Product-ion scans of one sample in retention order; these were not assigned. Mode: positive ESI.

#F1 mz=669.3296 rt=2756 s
277.2435 (73), 295.2412 (797), 339.9816 (223), 557.3677 (25), 613.4506 (303), 650.9778 (33), 652.2399 (999)

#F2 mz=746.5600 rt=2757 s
184.0033 (512), 185.0038 (45), 603.5583 (89), 604.5760 (134), 605.5311 (999), 606.1880 (45), 703.4691 (25)

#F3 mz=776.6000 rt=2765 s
184.0291 (999), 185.0123 (264), 186.0080 (91), 364.2585 (39), 385.2780 (22), 387.2654 (254), 390.2589 (720), 391.3176 (23), 392.2618 (56), 416.2756 (26), 418.2855 (61), 591.6461 (22), 635.5571 (51), 758.5897 (146)

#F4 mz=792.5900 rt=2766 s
184.0162 (402), 607.5790 (42), 650.6251 (138), 651.5394 (999), 652.2210 (46), 733.5371 (37), 748.5292 (123), 749.5099 (60)

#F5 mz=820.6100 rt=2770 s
184.0260 (999), 185.0116 (116), 186.0136 (20), 550.3332 (37), 551.3497 (78), 552.3451 (27), 554.3566 (35), 679.5775 (227)

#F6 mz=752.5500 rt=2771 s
359.2384 (24), 360.2481 (48), 361.2634 (39), 363.2892 (286), 364.2492 (187), 365.2457 (101), 366.2642 (49), 387.2999 (20), 388.2936 (36), 389.3141 (85), 390.2765 (999), 391.2563 (53), 392.2911 (142), 393.2822 (161), 394.2789 (85), 611.5489 (854), 734.5628 (255)

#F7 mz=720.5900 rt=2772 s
183.9973 (999), 185.0005 (149), 186.0207 (58), 280.2343 (41), 480.3546 (20), 577.5206 (47), 578.5384 (66), 579.5292 (473)

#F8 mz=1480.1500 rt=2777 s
706.6464 (137), 717.7670 (22), 718.6379 (563), 719.5906 (999), 720.6021 (810), 732.5756 (117), 733.6997 (125), 734.5916 (309), 735.6734 (196), 736.6648 (88), 744.6873 (134), 745.6536 (171), 746.5997 (245), 748.0915 (30), 748.7336 (43), 760.6037 (769), 761.6038 (933), 762.6193 (648), 774.6157 (206), 775.6688 (169), 776.7015 (164), 788.6616 (25), 805.7574 (22), 884.6904 (25), 901.6072 (32), 902.6771 (42), 903.8086 (50), 928.8795 (22), 943.7260 (92), 944.6156 (107), 945.6860 (82), 1420.9866 (186)

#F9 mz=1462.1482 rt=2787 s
718.5739 (986), 732.5791 (130), 744.5884 (999), 745.6393 (21), 758.6304 (136), 901.5918 (72), 927.6460 (84), 1403.1272 (56)

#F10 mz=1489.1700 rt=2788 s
718.5996 (77), 719.5971 (85), 744.6108 (979), 745.6027 (999), 746.5342 (23), 758.6243 (131), 759.6259 (150), 770.6218 (94), 771.6871 (105), 927.6478 (54), 928.6702 (82), 1430.0541 (71)

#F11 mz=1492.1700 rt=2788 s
718.5657 (775), 719.3418 (31), 732.5718 (255), 744.6054 (282), 745.5909 (98), 746.6241 (170), 747.6138 (122), 748.6016 (281), 758.6041 (62), 760.5863 (162), 762.6771 (51), 774.5906 (999), 788.6263 (135), 901.6887 (32), 957.6619 (79), 1433.1195 (86)

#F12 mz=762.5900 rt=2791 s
184.0080 (999), 185.0051 (270), 186.0089 (110), 378.2319 (21)

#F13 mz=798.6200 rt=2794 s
184.0252 (999), 185.0070 (219), 185.9940 (61), 657.5722 (35), 738.5375 (85), 739.5267 (137), 755.5420 (23)

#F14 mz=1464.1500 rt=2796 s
718.5856 (714), 719.6102 (748), 720.6229 (517), 732.7089 (111), 733.6276 (103), 734.6749 (67), 744.6237 (526), 745.6371 (899), 746.6006 (999), 758.6207 (75), 759.6392 (104), 760.6223 (130), 901.6670 (54), 902.6592 (57), 903.6913 (35), 928.7648 (56), 929.7705 (62), 1405.1758 (128)

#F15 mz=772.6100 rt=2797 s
184.0178 (999), 185.0015 (168), 185.9919 (65), 504.3223 (26), 505.3682 (47), 506.3251 (30), 629.5581 (21), 631.5743 (105), 729.4957 (59)

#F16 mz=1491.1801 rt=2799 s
718.6610 (33), 719.6357 (28), 720.5627 (39), 721.6271 (26), 744.5941 (557), 745.5846 (801), 746.6124 (999), 747.6438 (808), 758.7327 (88), 759.6182 (144), 760.6042 (128), 761.6014 (81), 770.5450 (23), 771.6105 (44), 772.6326 (65), 773.6375 (40), 832.7502 (23), 927.6102 (61), 928.7223 (69), 929.6655 (60), 930.6876 (46), 1432.0658 (77)

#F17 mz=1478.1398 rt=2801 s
718.5781 (940), 719.7465 (23), 732.5909 (124), 733.5737 (33), 734.5751 (182), 744.6783 (227), 745.6099 (24), 746.6823 (31), 748.6569 (26), 758.6441 (55), 759.6967 (31), 760.6028 (999), 774.6157 (168), 901.7074 (46), 917.7671 (24), 943.6321 (83), 1419.1760 (62)

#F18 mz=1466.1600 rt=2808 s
692.7401 (25), 706.6459 (85), 718.5830 (846), 719.5975 (581), 720.5938 (634), 721.6471 (170), 722.5814 (97), 732.6372 (142), 733.6721 (58), 734.6202 (63), 744.5806 (88), 745.6131 (138), 746.6135 (727), 747.6451 (999), 748.5938 (840), 759.5826 (25), 760.6326 (186), 761.6335 (156), 762.6184 (116), 774.6160 (52), 833.7012 (22), 872.6305 (28), 901.7435 (56), 902.6964 (76), 903.7084 (33), 904.5685 (27), 929.6931 (56), 930.7891 (81), 931.7334 (79), 1407.2393 (144)

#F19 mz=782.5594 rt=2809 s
184.0168 (265), 599.5292 (72), 627.5831 (999), 641.5805 (82), 723.5143 (450)

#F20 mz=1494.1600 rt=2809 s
718.6089 (389), 719.6266 (615), 720.6476 (419), 732.7084 (62), 733.6945 (116), 734.6705 (617), 736.3025 (34), 744.6288 (121), 745.7679 (276), 746.6605 (885), 747.7072 (883), 748.6252 (999), 749.6208 (424), 750.5982 (196), 759.7732 (66), 760.6052 (558), 761.8390 (171), 762.7135 (94), 763.6353 (57), 774.6050 (700), 775.6610 (728), 776.7121 (462), 788.7227 (63), 789.8080 (101), 790.6471 (56), 804.9465 (42), 845.7749 (29), 902.7139 (36), 903.7897 (32), 917.8679 (40), 928.8051 (26), 929.7318 (100), 930.9237 (58), 931.7780 (34), 958.8115 (86), 1435.2261 (192)

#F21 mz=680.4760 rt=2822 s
184.0388 (89), 323.3792 (27), 393.4641 (45), 394.3732 (29), 500.4934 (24), 535.5524 (149), 557.5862 (183), 566.4391 (28), 568.3961 (98), 607.4899 (22), 619.9913 (26), 623.5613 (336), 624.4340 (999), 625.2817 (55), 662.5373 (221), 663.4692 (175), 671.4585 (35)

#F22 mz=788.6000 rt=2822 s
184.0203 (999), 185.0010 (228), 185.9978 (75), 603.5415 (286), 729.4876 (25), 745.5397 (24)

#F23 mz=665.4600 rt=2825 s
552.3678 (56), 553.3537 (129), 608.4805 (227), 609.3954 (999), 610.0696 (57)

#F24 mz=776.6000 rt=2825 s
184.0244 (999), 185.0341 (286), 186.0216 (108), 385.2545 (253), 387.2756 (119), 390.2723 (327), 392.2962 (702), 418.3130 (22), 591.6219 (32), 635.6481 (41), 733.5110 (31), 758.5595 (162)

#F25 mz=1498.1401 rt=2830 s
704.5321 (193), 718.5406 (581), 720.9115 (258), 721.7796 (215), 722.6720 (260), 723.7897 (175), 724.6997 (130), 730.7230 (152), 732.7743 (283), 735.2509 (385), 736.5786 (439), 747.7012 (491), 748.6599 (783), 749.6190 (999), 750.6467 (872), 751.6904 (645), 754.5938 (304), 755.5482 (152), 761.9547 (323), 762.6638 (469), 763.6468 (376), 764.9777 (186), 775.6988 (244), 777.0259 (481), 777.7583 (152), 778.7935 (224), 780.6750 (835), 789.7651 (168), 794.7296 (150), 796.5017 (162), 820.8746 (135), 913.7056 (178), 935.8118 (183), 961.8583 (141), 978.4816 (252), 1439.0730 (284)

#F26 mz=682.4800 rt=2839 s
256.1977 (42), 264.2644 (646), 265.0795 (34), 279.2136 (28), 280.3026 (39), 311.3354 (33), 345.2910 (32), 355.6916 (25), 415.2494 (22), 440.7049 (29), 444.2768 (28), 460.9398 (23), 490.7231 (46), 502.5481 (999), 504.4618 (84), 520.4750 (311), 536.5446 (240), 544.6115 (21), 558.5620 (236), 594.8664 (34), 626.1741 (91), 629.5927 (24), 664.6982 (97), 665.5630 (75), 673.6037 (48), 674.3553 (31)

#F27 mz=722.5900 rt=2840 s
124.9992 (42), 184.0724 (999), 185.0759 (273), 186.0768 (105)

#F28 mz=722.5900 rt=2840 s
183.9946 (999), 184.9965 (301), 186.0321 (136), 364.2162 (50), 663.4639 (301)

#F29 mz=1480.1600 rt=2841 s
718.6304 (78), 719.6375 (134), 720.6033 (999), 721.7654 (25), 732.6926 (46), 733.5754 (59), 734.5995 (465), 735.6863 (46), 745.6477 (35), 746.6135 (596), 747.6180 (67), 748.7102 (112), 760.6064 (798), 761.5796 (180), 762.6350 (105), 774.6169 (123), 903.7335 (42), 917.7362 (48), 929.6842 (26), 943.7372 (96), 1421.0791 (87)

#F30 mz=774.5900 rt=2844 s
184.0410 (999), 184.9698 (124), 186.0161 (29), 390.3179 (29), 731.5240 (114)

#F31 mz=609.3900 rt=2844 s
115.9374 (23), 327.0861 (30), 328.0786 (84), 329.0803 (55), 383.1374 (176), 384.1422 (418), 385.1450 (361), 439.2006 (163), 440.2040 (831), 441.2068 (999), 495.2592 (44), 496.2659 (470), 497.2692 (931), 551.3066 (32), 553.3295 (29)

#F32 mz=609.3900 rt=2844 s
355.0309 (205), 496.2931 (39), 497.2906 (83), 552.3810 (227), 553.3263 (999), 554.0228 (35)

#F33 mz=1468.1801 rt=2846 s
719.6027 (29), 720.6279 (584), 721.6293 (912), 722.6122 (482), 734.6347 (92), 735.6198 (135), 736.6313 (80), 746.6273 (574), 747.6278 (999), 748.6316 (618), 749.6538 (41), 760.6389 (72), 761.6477 (161), 762.6110 (96), 903.6318 (29), 904.6622 (73), 905.6689 (61), 929.7078 (48), 930.6896 (63), 931.6720 (74), 1409.1288 (126)

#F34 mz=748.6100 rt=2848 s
184.0099 (999), 184.9933 (309), 186.0069 (122), 364.2937 (40)

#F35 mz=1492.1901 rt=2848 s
720.6923 (43), 721.5591 (36), 745.7762 (25), 746.6185 (961), 747.6078 (999), 748.5460 (35), 760.6239 (161), 761.6266 (170), 772.6394 (55), 773.6766 (77), 929.6240 (81), 930.6919 (96), 1434.1024 (77)

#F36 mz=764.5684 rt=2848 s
93.0692 (24), 102.1273 (999), 119.0847 (27), 162.8507 (20), 184.0724 (382), 185.0764 (64), 186.0765 (119), 261.7650 (22), 295.3044 (22), 318.9346 (20), 396.1743 (21), 410.0426 (22), 526.1754 (22), 607.3546 (22), 636.8862 (26)

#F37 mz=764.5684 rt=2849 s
184.0246 (183), 185.0308 (56), 186.0322 (50), 280.3442 (27), 359.3614 (24), 361.3192 (44), 373.3587 (44), 378.2654 (999), 387.2706 (466), 392.2471 (194), 404.3384 (133), 406.3463 (102), 579.5175 (51), 623.5176 (340), 663.4660 (74), 721.5898 (26), 746.5789 (152)

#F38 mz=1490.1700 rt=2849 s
718.6294 (94), 720.6212 (85), 744.6073 (688), 745.6672 (47), 746.6271 (999), 758.5919 (123), 760.6580 (128), 770.6373 (48), 772.6324 (144), 927.6584 (76), 929.7108 (43), 1431.2305 (46)

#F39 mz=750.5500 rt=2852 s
184.0257 (216), 184.9928 (130), 186.0353 (130), 266.3174 (34), 359.2647 (125), 361.3053 (146), 364.2550 (999), 365.3424 (51), 366.3453 (24), 387.2750 (442), 390.2812 (555), 392.2983 (431), 510.3969 (29), 609.5679 (156), 663.5405 (27), 732.5505 (266)

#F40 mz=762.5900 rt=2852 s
184.0089 (999), 185.0113 (283), 186.0050 (113), 378.2445 (26), 577.5633 (22)

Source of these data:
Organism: Homo sapiens
MS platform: LTQ Orbitrap Velos
Preparation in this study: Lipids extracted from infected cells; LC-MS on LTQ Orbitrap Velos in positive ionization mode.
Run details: method: lipidomics, positive ionization, LTQ Orbitrap Velos; time: 72 h post-infection; material: cells; dose: MOI 5; treatment: icSARS-CoV infection; strain: 2B4
Project: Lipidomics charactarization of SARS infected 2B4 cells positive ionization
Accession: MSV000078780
